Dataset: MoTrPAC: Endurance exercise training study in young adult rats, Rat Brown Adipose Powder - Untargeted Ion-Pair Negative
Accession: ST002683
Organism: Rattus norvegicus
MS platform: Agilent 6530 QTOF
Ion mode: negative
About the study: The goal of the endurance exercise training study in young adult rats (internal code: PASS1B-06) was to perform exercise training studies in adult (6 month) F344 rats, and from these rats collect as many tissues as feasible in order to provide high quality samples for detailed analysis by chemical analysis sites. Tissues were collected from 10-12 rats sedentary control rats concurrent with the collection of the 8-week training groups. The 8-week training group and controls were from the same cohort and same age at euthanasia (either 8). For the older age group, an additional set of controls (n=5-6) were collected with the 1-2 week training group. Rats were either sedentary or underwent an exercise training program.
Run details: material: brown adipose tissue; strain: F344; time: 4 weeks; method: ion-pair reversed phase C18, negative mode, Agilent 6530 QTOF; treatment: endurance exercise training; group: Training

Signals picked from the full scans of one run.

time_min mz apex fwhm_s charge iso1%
13.65 445.199 7.6e3 5 - -
13.65 733.039 5.6e3 52 - -
13.65 729.041 5.5e3 44 - -
13.65 473.267 4.1e3 7 - -
13.65 710.042 3.4e3 45 - -
13.65 696.038 3.3e3 41 - -
13.65 722.044 3.2e3 54 - -
13.65 626.028 3.1e3 19 - -
13.65 754.049 2.9e3 44 - -
13.65 517.009 2.9e3 13 - -
13.65 804.056 2.8e3 30 - -
13.65 704.048 2.8e3 22 - -
13.65 664.355 2.8e3 8 - -
13.65 510.270 2.7e3 6 - -
13.65 820.065 2.3e3 16 - -
13.65 525.008 2.3e3 9 - -
13.65 794.057 2.2e3 32 - -
13.65 828.055 2.2e3 14 - -
13.67 681.028 6.0e3 25 1 44
13.67 625.022 4.1e3 12 - -
13.67 648.026 2.7e3 19 - -
13.67 680.038 2.5e3 16 - -
13.67 532.249 2.2e3 4 - -
13.67 808.053 2.2e3 30 - -
13.67 836.059 2.1e3 32 - -
13.68 1081.719 8.6e3 52 - -
13.68 362.159 8.0e3 5 - -
13.68 430.292 3.7e3 6 - -
13.68 685.027 3.7e3 16 - -
13.68 724.045 3.1e3 45 - -
13.68 674.043 2.9e3 31 - -
13.68 561.016 2.8e3 14 - -
13.68 766.062 2.8e3 28 - -
13.68 814.061 2.5e3 32 - -
13.68 784.061 2.4e3 26 - -
13.68 700.033 2.3e3 21 - -
13.70 629.023 4.6e3 14 - -
13.70 691.029 4.3e3 16 - -
13.70 641.023 4.1e3 19 - -
13.70 714.040 3.3e3 33 - -
13.70 797.049 3.1e3 18 - -
13.70 501.003 3.0e3 12 - -
13.70 670.039 2.8e3 25 - -
13.72 996.741 8.7e3 54 - -
13.72 617.020 4.3e3 30 1 44
13.72 772.054 3.0e3 32 - -
13.72 778.050 3.0e3 38 - -
13.72 788.054 2.7e3 21 - -
13.72 750.048 2.6e3 26 - -
13.72 830.069 2.3e3 13 - -
13.73 868.065 5.0e3 58 - -
13.73 825.050 2.2e3 16 - -
13.75 643.023 3.9e3 14 - -
13.75 740.050 3.2e3 28 - -
13.75 688.044 2.5e3 8 - -
13.75 539.009 2.4e3 11 - -
13.75 616.028 2.4e3 22 - -
13.77 473.218 7.6e3 5 1 36
13.77 280.159 3.6e3 99 - -
13.77 591.020 2.9e3 8 - -
13.77 808.059 2.6e3 10 - -
13.78 838.543 1.1e4 5 1 48
13.78 141.017 6.5e3 6 - -
13.78 525.343 6.1e3 5 1 37
13.78 515.314 6.0e3 5 - -
13.78 796.496 4.6e3 5 - -
13.78 621.361 4.2e3 5 - -
13.78 782.481 3.4e3 5 - -
13.78 664.026 2.9e3 16 - -
13.78 352.245 2.5e3 39 - -
13.78 804.526 2.3e3 4 - -
13.78 445.302 2.1e3 5 - -
13.80 712.412 3.0e3 8 - -
13.80 809.043 2.7e3 16 - -
13.82 323.187 3.4e3 5 - -
13.82 510.270 3.2e3 5 - -
13.82 621.018 3.0e3 11 - -
13.83 551.005 2.4e3 12 - -
13.83 816.056 2.3e3 41 - -
13.85 988.267 4.7e3 7 1 46
13.85 964.268 4.6e3 6 1 59
13.85 623.012 3.1e3 14 - -
13.85 712.035 2.6e3 8 - -
13.85 792.050 2.5e3 12 - -
13.85 718.038 2.2e3 7 - -
13.87 496.305 7.3e3 6 1 31
13.87 667.017 2.7e3 10 - -
13.87 742.054 2.3e3 8 - -
13.88 287.122 1.0e4 5 - -
13.88 514.360 3.5e3 4 - -
13.88 589.010 2.2e3 9 - -
13.88 567.004 2.2e3 8 - -
13.88 805.042 2.1e3 7 - -
13.90 492.258 2.6e3 11 - -
13.92 475.283 8.0e3 5 - -
13.92 231.944 7.0e3 103 - -
13.93 911.762 1.1e4 16 - -
13.93 426.260 4.0e3 5 - -
13.93 562.277 3.1e3 4 - -
13.95 499.285 9.0e3 6 1 31
13.95 391.289 2.2e3 24 - -
13.97 1166.694 8.2e3 15 - -
13.97 389.308 3.5e3 14 - -
13.97 1085.063 2.4e3 5 - -
13.98 411.249 1.1e4 4 - -
13.98 498.291 4.5e3 5 - -
13.98 1091.049 2.2e3 13 1 66
13.98 1173.063 2.2e3 10 - -
14.00 996.740 9.7e3 16 - -
14.00 1081.716 8.4e3 15 - -
14.00 920.239 3.3e3 6 - -
14.00 1183.060 2.4e3 14 - -
14.00 1165.054 2.4e3 14 - -
14.00 1141.054 2.3e3 16 - -
14.00 1193.061 2.3e3 14 1 74
14.00 1139.055 2.3e3 16 - -
14.02 467.286 2.8e3 21 - -
14.02 1143.060 2.7e3 11 1 51
14.02 1169.057 2.5e3 17 - -
14.02 1175.058 2.5e3 17 - -
14.02 1137.054 2.3e3 12 - -
14.02 1075.048 2.3e3 11 1 66
14.02 1081.037 2.3e3 8 - -
14.02 1101.052 2.2e3 11 - -
14.02 1063.047 2.2e3 14 - -
14.02 1079.047 2.1e3 11 - -
14.03 62.985 2.6e3 29 - -
14.05 1113.018 2.8e3 8 - -
14.05 811.975 2.1e3 28 - -
14.07 1049.045 2.2e3 14 - -
14.07 1192.072 2.1e3 11 - -
14.08 316.911 6.2e3 8 - -
14.08 1139.014 3.6e3 10 - -
14.08 1175.012 2.9e3 8 - -
14.08 1033.010 2.5e3 8 - -
14.08 1132.029 2.1e3 8 - -
14.10 911.731 1.1e4 12 - -
14.10 996.707 1.0e4 8 - -
14.10 1037.992 4.5e3 8 - -
14.10 1122.983 4.4e3 6 - -
14.10 983.973 3.3e3 5 - -
14.10 1097.009 3.2e3 8 - -
14.10 1006.991 2.5e3 34 - -
14.10 1053.010 2.5e3 7 - -
14.10 990.250 2.4e3 8 - -
14.10 918.999 2.1e3 8 - -
14.12 534.244 1.0e4 7 1 27
14.12 280.149 3.8e3 8 - -
14.12 1177.023 3.0e3 8 - -
14.12 1173.019 2.9e3 8 - -
14.12 1189.021 2.9e3 7 1 64
14.12 1163.016 2.9e3 8 - -
14.12 1057.007 2.7e3 8 - -
14.13 1129.036 4.8e3 6 - -
14.13 132.919 4.8e3 37 - -
14.13 243.185 4.7e3 5 - -
14.13 619.213 4.5e3 5 - -
14.13 449.267 3.5e3 5 - -
14.13 959.105 3.5e3 6 - -
14.13 1141.001 3.4e3 19 - -
14.13 449.311 3.3e3 7 - -
14.13 1044.053 3.1e3 9 - -
14.13 972.989 2.3e3 7 - -
14.15 1164.999 3.7e3 27 - -
14.15 1119.000 3.3e3 34 - -
14.15 1114.993 3.2e3 27 - -
14.15 1069.012 2.8e3 8 - -
14.15 978.986 2.7e3 7 - -
14.17 1109.010 3.5e3 12 - -
14.17 1012.999 3.1e3 12 - -
14.17 1095.015 2.8e3 10 - -
14.17 1092.022 2.7e3 11 - -
14.17 1018.016 2.4e3 11 - -
14.17 1184.024 2.4e3 13 - -
14.17 1120.030 2.4e3 9 - -
14.18 316.907 6.4e3 29 - -
14.18 1122.972 4.5e3 17 - -
14.18 1168.999 3.4e3 23 - -
14.18 1161.004 3.3e3 17 - -
14.18 1066.994 2.9e3 6 - -
14.18 1004.991 2.7e3 26 - -
14.18 472.239 2.4e3 15 - -
14.18 1020.011 2.1e3 10 - -
14.20 1081.668 9.4e3 16 - -
14.20 231.934 5.4e3 30 - -
14.20 1016.253 5.3e3 7 1 49
14.20 952.999 5.1e3 26 - -
14.20 1174.999 3.8e3 23 - -
14.20 1106.995 3.7e3 28 - -
14.20 1162.999 3.6e3 24 - -
14.20 1134.999 3.5e3 27 - -
14.20 1181.014 3.5e3 12 - -
14.20 484.259 3.4e3 14 - -
14.20 1112.998 3.4e3 28 - -
14.20 1046.991 3.2e3 11 - -
14.20 1149.002 3.2e3 34 - -
14.20 1079.010 3.1e3 12 - -
14.20 1127.004 3.1e3 21 - -
14.20 1055.005 3.1e3 12 - -
14.20 1098.998 3.0e3 26 - -
